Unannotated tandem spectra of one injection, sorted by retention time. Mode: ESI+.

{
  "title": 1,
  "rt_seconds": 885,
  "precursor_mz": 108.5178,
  "peak_mz": [78.0004,85.0068,86.0074,87.0057,89.9496,90.0056,95.0137,96.0104,97.0064,97.9492,97.9973,98.0140,98.9533,99.9500,100.1041,100.9414,106.0135],
  "height": [553,79,128,999,73,122,82,562,79,76,104,467,98,76,40,73,244]
}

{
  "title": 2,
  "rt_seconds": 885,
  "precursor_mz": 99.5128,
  "peak_mz": [74.9375,77.9995,78.9995,82.9970,83.9966,87.0036,87.9886,88.0043,89.0016,90.9485,96.0103,96.0457,97.0103,98.0081],
  "height": [35,53,88,45,108,999,84,368,110,32,779,48,866,185]
}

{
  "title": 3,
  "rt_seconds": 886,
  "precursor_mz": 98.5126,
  "peak_mz": [77.9997,79.0207,84.0027,86.0059,87.0046,88.0034,88.0223,89.0076,90.0077,90.9461,95.0209,96.0100,96.0961,97.0102],
  "height": [125,47,27,85,744,158,35,47,48,51,53,999,41,194]
}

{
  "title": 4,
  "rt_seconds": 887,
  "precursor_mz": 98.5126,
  "peak_mz": [74.9384,78.0001,86.0063,87.0048,87.0868,88.0066,88.0256,90.9474,96.0098,97.0100],
  "height": [31,128,83,999,40,96,46,51,689,331]
}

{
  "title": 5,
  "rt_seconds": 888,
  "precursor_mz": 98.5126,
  "peak_mz": [77.9998,82.9985,86.0072,87.0041,88.0045,90.9459,95.0566,96.0096,96.9913,97.0085],
  "height": [130,41,90,999,95,31,22,722,28,35]
}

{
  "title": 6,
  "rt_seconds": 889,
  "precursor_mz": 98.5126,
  "peak_mz": [77.0018,78.0005,82.9982,86.0075,87.0045,88.0062,89.0016,90.9496,95.0120,96.0095,97.0081],
  "height": [22,87,61,71,999,31,29,38,59,841,55]
}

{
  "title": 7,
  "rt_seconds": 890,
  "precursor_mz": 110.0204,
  "peak_mz": [77.0016,77.9998,86.0068,87.0048,90.9491,95.0118,96.0096,97.0087,98.0144,99.0135,99.9483,105.0142,106.0152,108.0185,110.0214],
  "height": [28,136,82,999,39,52,592,43,119,281,61,85,32,37,30]
}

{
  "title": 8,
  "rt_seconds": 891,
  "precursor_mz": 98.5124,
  "peak_mz": [77.9992,86.0084,87.0046,90.0119,96.0095],
  "height": [70,109,999,25,771]
}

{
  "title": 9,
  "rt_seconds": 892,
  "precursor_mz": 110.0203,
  "peak_mz": [77.9992,86.0068,87.0047,90.9477,95.0112,96.0098,98.0148,99.0136,99.9479,100.0145,105.0149,108.0191,110.0210],
  "height": [123,97,999,30,42,622,127,230,39,21,62,49,36]
}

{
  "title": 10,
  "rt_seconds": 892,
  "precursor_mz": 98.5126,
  "peak_mz": [77.9990,82.9956,86.0064,87.0044,87.9793,88.0040,90.0091,90.9486,95.0124,96.0098,96.1179,97.0102],
  "height": [169,42,65,999,22,56,23,47,24,978,22,93]
}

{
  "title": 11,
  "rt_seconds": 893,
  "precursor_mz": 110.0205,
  "peak_mz": [77.9993,86.0076,87.0046,95.0118,96.0096,97.0107,98.0148,99.0133,99.9466,105.0158,108.0186,110.0205],
  "height": [107,94,999,51,540,30,92,330,47,55,31,27]
}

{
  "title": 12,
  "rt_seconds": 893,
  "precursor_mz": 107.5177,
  "peak_mz": [77.0045,82.9737,86.0056,87.0046,88.9498,90.9481,93.0200,97.9530,100.9927,106.0145],
  "height": [492,148,437,976,148,172,999,359,375,211]
}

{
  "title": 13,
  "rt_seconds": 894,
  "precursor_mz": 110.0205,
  "peak_mz": [77.9994,86.0075,87.0047,90.9480,95.0122,96.0098,98.0142,99.0138,99.9473,105.0156,108.0189,110.0192],
  "height": [76,72,999,44,38,504,113,363,44,74,23,28]
}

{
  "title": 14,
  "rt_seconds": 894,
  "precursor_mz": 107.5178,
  "peak_mz": [80.0141,84.0173,86.0058,88.9532,95.0111,96.0100,97.9543,98.9400],
  "height": [197,649,999,131,744,233,226,182]
}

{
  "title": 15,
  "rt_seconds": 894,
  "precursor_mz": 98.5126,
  "peak_mz": [77.9990,86.0076,87.0052,90.9476,95.0110,96.0100,97.0089],
  "height": [74,168,999,52,34,775,61]
}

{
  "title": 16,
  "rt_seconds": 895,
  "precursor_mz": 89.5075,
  "peak_mz": [78.0001,86.0072,87.0047],
  "height": [95,111,999]
}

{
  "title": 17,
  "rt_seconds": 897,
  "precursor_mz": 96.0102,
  "peak_mz": [77.0012,77.9984,82.9988,83.0419,86.0069,87.0051,88.9537,90.9473,96.0098],
  "height": [35,89,46,21,323,999,24,119,571]
}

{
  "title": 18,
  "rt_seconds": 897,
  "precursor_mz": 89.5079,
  "peak_mz": [77.9993,86.0080,87.0049,88.0059],
  "height": [85,68,999,24]
}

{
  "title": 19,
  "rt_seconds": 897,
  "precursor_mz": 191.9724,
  "peak_mz": [84.9576,88.9515,105.9631,130.9959,132.9591,132.9751,136.9314,148.9896,149.9881,150.9376,150.9719,151.9335,153.9784,164.9837,167.0267,171.9880,174.9781,183.0251],
  "height": [80,137,95,91,173,133,97,215,116,160,184,89,116,999,110,78,120,74]
}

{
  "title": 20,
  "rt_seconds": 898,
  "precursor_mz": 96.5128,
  "peak_mz": [78.0001,80.9453,81.9386,82.9952,84.0158,85.9255,86.0074,87.0050,88.9531,89.9575,90.9480,93.0216,95.0125],
  "height": [78,21,28,23,23,22,194,999,51,27,150,25,105]
}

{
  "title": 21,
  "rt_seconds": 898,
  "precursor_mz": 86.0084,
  "peak_mz": [74.9379,77.0025,77.9991,82.9973,86.0070],
  "height": [400,400,620,231,999]
}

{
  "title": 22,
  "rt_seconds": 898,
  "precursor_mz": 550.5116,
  "peak_mz": [115.9602,321.9256,453.9453,506.1487,508.9790,517.9951,525.9979,526.4949,526.9928,527.4486,527.4949,527.9946,537.0104,538.0133,538.5012,539.0023,539.5040,540.0087],
  "height": [114,32,31,33,40,31,61,34,999,39,167,115,33,33,708,347,179,33]
}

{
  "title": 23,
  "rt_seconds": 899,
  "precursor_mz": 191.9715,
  "peak_mz": [102.9500,116.9654,131.9768,132.9591,134.9765,141.9595,144.9780,148.9890,149.0116,149.9624,150.9710,151.9722,164.9832,171.9901,172.9811,173.9842,174.9790,191.9704],
  "height": [116,348,150,302,107,130,114,250,183,153,765,111,999,164,125,289,109,157]
}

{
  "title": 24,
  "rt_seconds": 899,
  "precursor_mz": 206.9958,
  "peak_mz": [83.0611,84.9604,97.9693,113.9643,115.0556,125.9905,141.9825,143.9950,144.9979,145.9313,162.0077,163.9381,164.9811,172.9790,181.9715,189.9777,196.9085,206.9947],
  "height": [86,999,164,110,83,115,99,151,125,83,185,110,290,89,120,97,86,193]
}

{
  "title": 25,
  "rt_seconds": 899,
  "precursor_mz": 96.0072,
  "peak_mz": [76.9998,77.9963,82.9986,85.0071,86.0063,86.9797,87.0051,87.0449,87.9471,90.9489,94.0669,96.0099],
  "height": [82,57,47,50,361,61,999,57,31,285,48,686]
}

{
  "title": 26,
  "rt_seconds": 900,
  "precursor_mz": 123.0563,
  "peak_mz": [78.0352,81.0538,90.9485,97.9522,98.9494,99.9486,100.9453,101.9588,105.0694,108.9562,109.9426,111.0133,112.0152,113.9637,116.9715,117.9598,120.0252,123.0565],
  "height": [108,33,243,43,36,999,161,32,49,90,93,31,33,305,56,258,34,506]
}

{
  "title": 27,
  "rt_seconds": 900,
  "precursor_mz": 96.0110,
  "peak_mz": [82.9795,85.0062,86.0063,87.0050,88.0048,90.9481,94.0157,96.0089],
  "height": [21,33,218,999,20,69,34,395]
}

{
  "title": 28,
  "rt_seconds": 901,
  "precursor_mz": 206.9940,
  "peak_mz": [84.9607,90.9450,98.9744,118.9429,123.9649,125.9884,132.9609,143.9976,150.9665,158.9779,161.9786,162.0066,163.9930,168.9782,176.9836,181.0111,185.9854,206.9952],
  "height": [999,184,119,170,184,438,421,235,309,258,133,194,146,116,245,129,235,302]
}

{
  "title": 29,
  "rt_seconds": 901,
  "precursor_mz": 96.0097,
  "peak_mz": [78.0010,82.0023,82.0167,82.9998,85.0086,86.0080,87.0047,88.0098,88.9535,89.0057,90.9483,96.0106],
  "height": [95,32,33,45,47,328,999,26,60,34,198,329]
}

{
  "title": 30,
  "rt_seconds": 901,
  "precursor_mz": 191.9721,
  "peak_mz": [113.9663,116.9635,132.9595,146.9760,148.9895,149.9565,150.9354,150.9694,162.9866,164.9844,167.0199,167.9686,170.9788,173.9850,174.9848,175.9889,188.9244,191.9701],
  "height": [127,122,226,114,223,80,154,203,80,999,107,91,75,156,125,91,89,227]
}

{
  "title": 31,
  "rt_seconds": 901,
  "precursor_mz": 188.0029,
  "peak_mz": [90.9481,98.9769,118.9688,119.9740,121.9704,128.9507,129.9731,131.9742,134.9767,135.9456,136.9556,145.9273,146.9641,159.9698,163.9418,164.0296,164.9848,181.9541],
  "height": [440,459,663,467,224,328,216,444,281,382,278,374,305,228,999,259,336,359]
}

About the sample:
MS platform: maXis
Run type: blank
Study: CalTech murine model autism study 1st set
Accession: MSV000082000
